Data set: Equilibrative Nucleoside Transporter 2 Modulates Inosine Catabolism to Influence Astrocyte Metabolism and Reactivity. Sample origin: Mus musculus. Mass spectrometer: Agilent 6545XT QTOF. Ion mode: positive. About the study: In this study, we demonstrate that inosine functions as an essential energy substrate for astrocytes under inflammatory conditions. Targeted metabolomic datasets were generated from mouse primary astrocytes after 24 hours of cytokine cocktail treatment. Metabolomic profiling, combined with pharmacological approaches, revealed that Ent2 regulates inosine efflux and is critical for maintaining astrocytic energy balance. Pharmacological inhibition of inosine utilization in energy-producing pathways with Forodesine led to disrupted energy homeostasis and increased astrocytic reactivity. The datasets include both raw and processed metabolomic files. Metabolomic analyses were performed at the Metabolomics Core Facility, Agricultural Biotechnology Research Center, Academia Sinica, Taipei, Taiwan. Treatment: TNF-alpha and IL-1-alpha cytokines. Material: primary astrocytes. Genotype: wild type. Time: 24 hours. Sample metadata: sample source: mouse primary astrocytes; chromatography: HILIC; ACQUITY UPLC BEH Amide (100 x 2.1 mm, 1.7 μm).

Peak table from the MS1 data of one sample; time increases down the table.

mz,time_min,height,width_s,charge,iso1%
112.088,2.79,6.9e2,2,-,-
153.138,2.79,6.5e2,7,-,-
174.160,2.79,5.8e2,5,-,-
222.196,2.79,5.7e2,2,-,-
128.018,2.80,9.0e2,9,-,-
316.981,2.80,8.3e2,10,-,-
130.097,2.80,7.8e2,2,-,-
136.062,2.80,3.6e2,2,-,-
457.967,2.80,3.1e2,5,-,-
98.059,2.81,9.7e2,2,-,-
208.181,2.81,3.7e2,2,-,-
171.113,2.82,1.2e3,2,-,-
441.995,2.82,5.3e2,8,-,-
142.142,2.82,3.9e2,7,-,-
479.951,2.82,3.2e2,5,-,-
103.955,2.82,8.0e2,15,-,-
288.983,2.82,3.6e2,7,-,-
180.101,2.82,3.5e2,2,-,-
130.142,2.83,5.7e2,5,-,-
413.998,2.83,3.1e2,4,-,-
201.933,2.84,3.2e2,3,-,-
316.981,2.92,6.9e2,6,-,-
121.040,2.93,6.1e2,6,-,-
123.044,2.93,5.5e2,5,-,-
182.082,2.94,1.0e3,5,-,-
332.955,2.94,4.5e2,5,-,-
165.054,2.95,1.3e3,4,-,-
138.055,2.95,1.2e3,5,-,-
226.091,2.95,6.2e2,7,-,-
144.102,2.95,6.2e2,7,-,-
200.094,2.96,1.2e3,7,-,-
77.038,2.96,3.6e2,6,-,-
91.054,2.96,5.1e2,5,-,-
189.018,2.96,4.0e2,9,-,-
463.977,2.96,3.4e2,2,-,-
104.082,2.97,1.1e3,5,-,-
97.065,2.97,8.8e2,6,-,-
145.050,2.97,7.4e2,4,-,-
245.971,2.97,4.3e2,4,-,-
160.097,2.97,3.9e2,3,-,-
241.201,2.98,7.0e2,5,-,-
103.086,2.98,6.1e2,5,-,-
55.054,2.98,5.8e2,5,-,-
223.977,2.98,5.0e2,3,-,-
167.107,2.98,4.3e2,4,-,-
115.076,2.98,3.4e2,5,-,-
101.060,2.98,3.1e2,4,-,-
116.106,2.99,1.3e3,6,-,-
163.969,2.99,1.3e3,6,-,-
122.081,2.99,1.0e3,6,-,-
310.965,2.99,5.3e2,7,-,-
95.086,2.99,4.6e2,6,-,-
114.066,2.99,4.5e2,4,-,-
213.207,2.99,3.9e2,5,-,-
441.994,2.99,3.5e2,4,-,-
457.964,2.99,3.1e2,3,-,-
141.065,3.00,1.3e3,4,-,-
196.144,3.00,1.2e3,7,-,-
104.071,3.00,1.1e3,6,-,-
125.071,3.00,5.9e2,5,-,-
156.113,3.00,5.7e2,11,-,-
157.169,3.00,4.6e2,6,-,-
359.123,3.00,4.3e2,9,-,-
81.070,3.00,3.6e2,4,-,-
128.070,3.00,2.7e2,4,-,-
420.013,3.01,7.8e2,9,-,-
361.189,3.01,5.6e2,6,-,-
435.982,3.01,5.2e2,9,-,-
545.026,3.01,3.8e2,8,-,-
109.101,3.01,2.9e2,3,-,-
296.243,3.01,2.8e2,3,-,-
74.096,3.01,2.7e2,3,-,-
119.089,3.01,4.4e2,8,-,-
297.159,3.01,2.4e2,3,-,-
271.158,3.02,1.1e3,10,-,-
795.055,3.02,6.8e2,6,-,-
670.040,3.02,5.6e2,5,-,-
162.113,3.02,5.0e2,9,-,-
152.070,3.02,3.6e2,7,-,-
211.069,3.02,3.4e2,4,-,-
413.998,3.03,9.6e2,7,-,-
288.983,3.04,8.3e2,9,-,-
273.014,3.04,7.8e2,6,-,-
648.059,3.04,7.5e2,5,-,-
376.050,3.05,9.3e2,3,-,-
751.092,3.05,5.6e2,2,-,-
876.107,3.05,4.1e2,2,-,-
163.972,3.06,1.4e3,6,-,-
1023.101,3.06,5.5e2,2,-,-
539.019,3.06,5.5e2,4,-,-
503.061,3.06,4.9e2,2,-,-
120.102,3.06,1.4e3,11,-,-
102.091,3.06,5.9e2,13,-,-
332.956,3.08,3.4e2,2,-,-
260.069,3.09,1.3e3,7,-,-
131.117,3.09,1.1e3,5,-,-
123.055,3.09,1.0e3,12,-,-
112.076,3.09,9.5e2,9,-,-
129.102,3.09,6.9e2,17,-,-
316.981,3.09,6.2e2,3,-,-
186.087,3.09,6.0e2,8,-,-
106.087,3.09,5.9e2,10,-,-
294.997,3.09,4.6e2,9,-,-
81.913,3.10,2.6e2,8,-,-
248.149,3.11,7.2e2,8,-,-
84.996,3.11,5.0e2,11,-,-
245.971,3.11,3.7e2,3,-,-
93.057,3.11,5.9e2,8,-,-
140.002,3.11,4.3e2,12,-,-
78.034,3.11,3.5e2,6,-,-
83.911,3.12,9.3e2,22,-,-
202.179,3.12,6.0e2,21,-,-
304.168,3.12,3.9e2,3,-,-
140.126,3.12,3.7e2,20,-,-
90.091,3.13,1.2e3,6,-,-
101.008,3.13,8.5e2,12,-,-
98.060,3.13,7.7e2,13,-,-
164.127,3.13,6.9e2,11,-,-
148.097,3.13,4.1e2,6,-,-
121.101,3.13,3.6e2,10,-,-
111.055,3.13,3.6e2,7,-,-
195.122,3.13,2.8e2,3,-,-
80.050,3.13,2.4e2,7,-,-
202.100,3.14,4.6e2,3,-,-
196.169,3.14,3.4e2,11,-,-
110.096,3.15,1.3e3,22,-,-
113.115,3.15,7.7e2,14,-,-
110.071,3.15,7.2e2,12,-,-
157.169,3.15,6.4e2,12,-,-
125.025,3.15,5.0e2,13,-,-
152.070,3.15,4.2e2,11,-,-
180.978,3.15,3.9e2,8,-,-
202.154,3.15,3.4e2,3,-,-
296.242,3.15,3.2e2,3,-,-
96.080,3.16,8.5e2,14,-,-
158.996,3.16,7.9e2,12,-,-
142.142,3.16,6.6e2,22,-,-
153.138,3.16,6.1e2,21,-,-
100.076,3.16,5.8e2,13,-,-
142.035,3.16,4.8e2,8,-,-
91.054,3.16,3.9e2,14,-,-
112.088,3.16,3.8e2,7,-,-
198.086,3.16,3.4e2,2,-,-
143.018,3.16,9.5e2,12,-,-
426.317,3.16,4.1e2,4,-,-
119.089,3.17,3.7e2,4,-,-
189.086,3.17,3.0e2,4,-,-
211.069,3.18,1.2e3,4,-,-
205.060,3.18,1.1e3,10,-,-
229.154,3.18,6.4e2,11,-,-
147.077,3.18,4.6e2,3,-,-
83.060,3.19,1.3e3,22,-,-
158.092,3.19,1.0e3,8,-,-
114.066,3.19,4.3e2,9,-,-
213.207,3.19,4.1e2,11,-,-
109.101,3.19,3.6e2,10,-,-
101.070,3.19,3.5e2,4,-,-
335.105,3.20,8.3e2,4,-,-
149.024,3.20,3.3e2,8,-,-
210.196,3.20,3.2e2,12,-,-
237.196,3.20,2.9e2,6,-,-
90.935,3.20,2.6e2,2,-,-
103.086,3.21,6.8e2,12,-,-
143.154,3.21,6.2e2,21,-,-
126.102,3.21,6.1e2,5,-,-
262.981,3.21,5.9e2,9,-,-
223.976,3.21,5.9e2,11,-,-
81.070,3.21,5.4e2,13,-,-
55.054,3.21,5.0e2,13,-,-
105.954,3.21,4.9e2,12,-,-
103.955,3.21,1.1e3,12,-,-
75.092,3.21,6.6e2,14,-,-
99.099,3.21,5.9e2,21,-,-
187.108,3.22,1.3e3,4,-,-
82.065,3.22,1.1e3,22,-,-
194.117,3.22,1.1e3,13,-,-
123.081,3.22,8.8e2,10,-,-
90.110,3.22,6.1e2,13,-,-
125.107,3.23,1.3e3,23,-,-
122.081,3.23,1.1e3,8,-,-
109.076,3.23,1.0e3,8,-,-
128.070,3.23,4.1e2,9,-,-
399.346,3.23,3.4e2,8,-,-
79.054,3.23,3.2e2,9,-,-
127.050,3.24,1.2e3,3,-,-
97.065,3.24,9.5e2,11,-,-
130.159,3.24,6.3e2,14,-,-
222.112,3.24,5.9e2,14,-,-
127.075,3.24,4.0e2,6,-,-
247.003,3.24,3.3e2,5,-,-
320.163,3.24,3.0e2,3,-,-
153.091,3.24,2.9e2,6,-,-
104.993,3.24,2.7e2,3,-,-
241.154,3.25,1.0e3,23,-,-
139.050,3.25,5.5e2,11,-,-
93.070,3.25,5.3e2,20,-,-
167.107,3.25,5.0e2,10,-,-
99.044,3.25,4.6e2,11,-,-
73.085,3.26,1.0e3,14,-,-
268.090,3.26,8.4e2,4,-,-
128.126,3.26,6.6e2,21,-,-
77.038,3.26,5.3e2,11,-,-
101.060,3.26,4.5e2,10,-,-
109.064,3.26,4.3e2,9,-,-
229.081,3.26,3.8e2,3,-,-
143.081,3.26,3.7e2,3,-,-
246.107,3.26,9.1e2,5,-,-
169.096,3.26,6.2e2,4,-,-
95.086,3.26,4.9e2,11,-,-
76.076,3.26,4.3e2,2,-,-
214.154,3.27,9.7e2,4,-,-
100.039,3.27,6.2e2,4,-,-
85.910,3.27,4.0e2,21,-,-
108.080,3.27,3.7e2,7,-,-
172.181,3.28,7.7e2,22,-,-
162.899,3.28,3.8e2,2,-,-
95.060,3.29,1.4e3,3,-,-
298.813,3.29,1.1e3,2,-,-
316.785,3.31,1.2e3,2,-,-
512.737,3.31,7.6e2,2,-,-
708.689,3.32,1.1e3,2,-,-
528.769,3.32,9.4e2,2,-,-
180.871,3.32,9.1e2,4,-,-
610.713,3.32,8.3e2,3,-,-
332.816,3.32,5.4e2,2,-,-
430.792,3.32,4.8e2,2,-,-
806.665,3.33,1.3e3,3,-,-
706.692,3.33,1.1e3,2,-,-
624.747,3.33,1.1e3,2,-,-
904.641,3.33,1.0e3,2,-,-
626.745,3.33,7.0e2,2,-,-
1002.619,3.33,6.7e2,3,-,-
722.724,3.33,5.8e2,3,-,-
854.655,3.33,4.6e2,2,-,-
194.905,3.33,3.6e2,2,-,-
584.812,3.34,1.3e3,4,-,-
1100.595,3.34,1.1e3,3,-,-
804.669,3.34,1.1e3,3,1,63
670.753,3.34,8.7e2,4,-,-
292.881,3.34,7.6e2,3,-,-
586.810,3.34,7.0e2,4,-,-
834.689,3.34,6.5e2,3,-,-
785.700,3.34,6.2e2,3,-,-
902.645,3.34,6.2e2,3,1,88
866.706,3.34,6.2e2,6,-,-
756.678,3.34,6.2e2,2,-,-
1102.588,3.34,5.4e2,2,-,-
572.776,3.34,5.3e2,5,-,-
736.712,3.34,4.6e2,2,-,-
981.652,3.34,4.6e2,3,-,-
882.678,3.34,4.0e2,2,-,-
737.710,3.34,3.8e2,2,-,-
139.941,3.34,3.7e2,6,-,-
833.689,3.34,3.7e2,2,-,-
512.872,3.34,3.3e2,2,-,-
964.680,3.35,1.0e3,5,-,-
1098.599,3.35,8.0e2,3,1,55
488.834,3.35,6.7e2,4,-,-
883.676,3.35,6.3e2,2,1,71
932.665,3.35,6.1e2,3,1,90
1000.622,3.35,5.5e2,3,-,-
982.651,3.35,5.0e2,3,1,48
1198.574,3.35,4.4e2,3,-,-
388.860,3.35,3.8e2,4,-,-
931.667,3.35,3.6e2,2,-,-
814.719,3.36,5.6e2,3,1,61
1010.673,3.36,4.4e2,6,1,74
911.700,3.36,4.0e2,3,-,-
913.199,3.36,3.1e2,2,2,179
725.802,3.36,1.1e3,14,-,-
431.872,3.36,7.5e2,19,-,-
1256.613,3.36,6.7e2,9,-,-
912.699,3.36,6.3e2,4,1,88
1079.630,3.36,3.1e2,2,-,-
826.773,3.37,1.0e3,22,-,-
1254.617,3.37,4.9e2,8,-,-
1009.677,3.37,3.2e2,2,-,-
1108.650,3.37,3.1e2,4,-,-
962.186,3.37,2.7e2,3,-,-
531.848,3.38,1.2e3,23,-,-
238.913,3.38,7.2e2,19,-,-
1258.609,3.38,3.1e2,6,-,-
924.749,3.39,1.1e3,22,-,-
434.867,3.39,4.2e2,22,-,-
1452.566,3.40,3.0e2,4,-,-
923.753,3.41,6.1e2,23,-,-
140.937,3.41,4.1e2,15,-,-
433.871,3.41,2.8e2,5,-,-
1187.658,3.41,2.7e2,2,-,-
237.918,3.42,4.4e2,17,-,-
1137.673,3.42,3.0e2,5,-,-
1118.704,3.44,1.4e3,21,-,-
632.818,3.44,3.2e2,14,-,-
1088.682,3.45,2.7e2,4,-,-
1166.692,3.46,4.2e2,19,-,-
1116.705,3.46,1.3e3,22,-,-
1214.681,3.46,6.0e2,20,-,-
1217.680,3.48,3.9e2,17,-,-
1314.656,3.48,3.4e2,17,-,-
1022.725,3.50,7.6e2,21,-,-
1412.633,3.50,3.8e2,18,-,-
192.906,3.51,2.8e2,3,-,-
1117.705,3.51,6.0e2,21,-,-
1216.680,3.52,8.7e2,20,-,-
1119.704,3.52,4.7e2,20,1,103
1218.678,3.55,3.8e2,19,-,-
1215.681,3.64,3.8e2,20,-,-
1167.691,3.66,4.2e2,17,-,-
237.918,3.69,3.4e2,6,-,-
1002.754,3.74,8.1e2,5,-,-
1198.707,3.75,3.4e2,3,-,-
904.778,3.76,1.1e3,5,-,-
808.801,3.76,9.3e2,5,-,-
614.845,3.76,3.5e2,3,-,-
1004.754,3.76,6.6e2,5,-,-
1102.730,3.76,4.0e2,4,-,-
1200.706,3.76,3.5e2,2,-,-
416.893,3.77,9.7e2,5,-,-
710.824,3.77,8.3e2,5,-,-
906.777,3.77,7.8e2,5,-,-
807.804,3.77,3.1e2,3,-,-
888.804,3.79,8.5e2,3,-,-
792.828,3.79,8.1e2,2,-,-
220.941,3.80,1.2e3,2,-,-
972.941,3.81,1.2e3,1,-,-
1038.969,3.81,8.0e2,4,-,-
1202.974,3.81,4.4e2,4,-,-
1120.971,3.82,7.3e2,4,-,-
981.993,3.83,3.0e2,2,-,-
974.006,3.84,4.8e2,2,-,-
1171.027,3.85,9.3e2,3,-,-
1253.030,3.85,3.3e2,2,-,-
1089.024,3.86,1.2e3,3,-,-
1187.000,3.86,7.9e2,3,-,-
933.005,3.86,4.3e2,2,-,-
1104.998,3.86,1.2e3,4,-,-
702.972,3.86,1.2e3,3,-,-
948.981,3.86,1.1e3,3,-,-
866.978,3.86,9.8e2,2,-,-
1030.983,3.86,5.1e2,3,-,-
1112.982,3.86,4.2e2,2,-,-
860.991,3.86,2.3e2,3,-,-
882.952,3.87,1.1e3,2,-,-
964.954,3.87,1.1e3,2,-,-
898.926,3.87,8.9e2,2,-,-
890.937,3.87,8.9e2,2,-,-
374.962,3.87,5.6e2,3,-,-
636.944,3.88,1.3e3,3,-,-
734.920,3.88,1.3e3,2,-,-
808.935,3.88,1.3e3,3,-,-
816.923,3.88,1.1e3,2,-,-
832.896,3.88,6.8e2,2,-,-
906.912,3.88,6.8e2,2,-,-
824.909,3.88,6.4e2,2,-,-
466.950,3.88,6.4e2,3,-,-
988.914,3.88,4.7e2,2,-,-
310.931,3.88,4.0e2,3,-,-
660.904,3.89,1.1e3,2,-,-
742.907,3.89,9.9e2,3,-,-
668.891,3.89,9.8e2,3,-,-
750.894,3.89,8.5e2,2,-,-
758.881,3.89,7.1e2,3,-,-
390.935,3.89,6.8e2,3,-,-
840.883,3.89,5.7e2,2,-,-
922.886,3.89,5.4e2,2,-,-
242.961,3.89,4.0e2,3,-,-
586.889,3.90,1.3e3,3,-,-
398.921,3.90,1.2e3,3,-,-
496.899,3.90,9.8e2,4,-,-
220.941,3.90,7.8e2,3,-,-
318.918,3.90,7.4e2,4,-,-
766.868,3.90,7.0e2,3,-,-
594.876,3.90,6.9e2,3,-,-
676.878,3.90,6.8e2,3,-,-
684.865,3.90,6.3e2,3,-,-
774.854,3.90,6.0e2,2,-,-
430.928,3.90,5.2e2,2,-,-
692.852,3.90,5.1e2,3,-,-
84.964,3.90,4.5e2,5,-,-
790.827,3.90,4.2e2,2,-,-
782.840,3.90,3.9e2,2,-,-
708.826,3.90,3.9e2,2,-,-
564.927,3.90,3.4e2,3,-,-
234.917,3.91,1.3e3,4,-,-
578.902,3.91,9.8e2,3,-,-
504.886,3.91,9.3e2,4,-,-
512.872,3.91,8.2e2,3,-,-
602.863,3.91,6.9e2,4,-,-
414.896,3.91,6.8e2,4,-,-
610.850,3.91,6.4e2,3,-,-
406.909,3.91,6.2e2,3,-,-
520.860,3.91,4.8e2,4,-,-
700.838,3.91,4.3e2,2,-,-
422.883,3.91,3.9e2,3,-,-
560.852,3.91,3.0e2,2,-,-
332.894,3.91,1.3e3,4,-,-
430.870,3.91,7.2e2,3,-,-
326.905,3.91,6.3e2,4,-,-
528.847,3.91,6.3e2,4,-,-
626.823,3.91,5.6e2,3,-,-
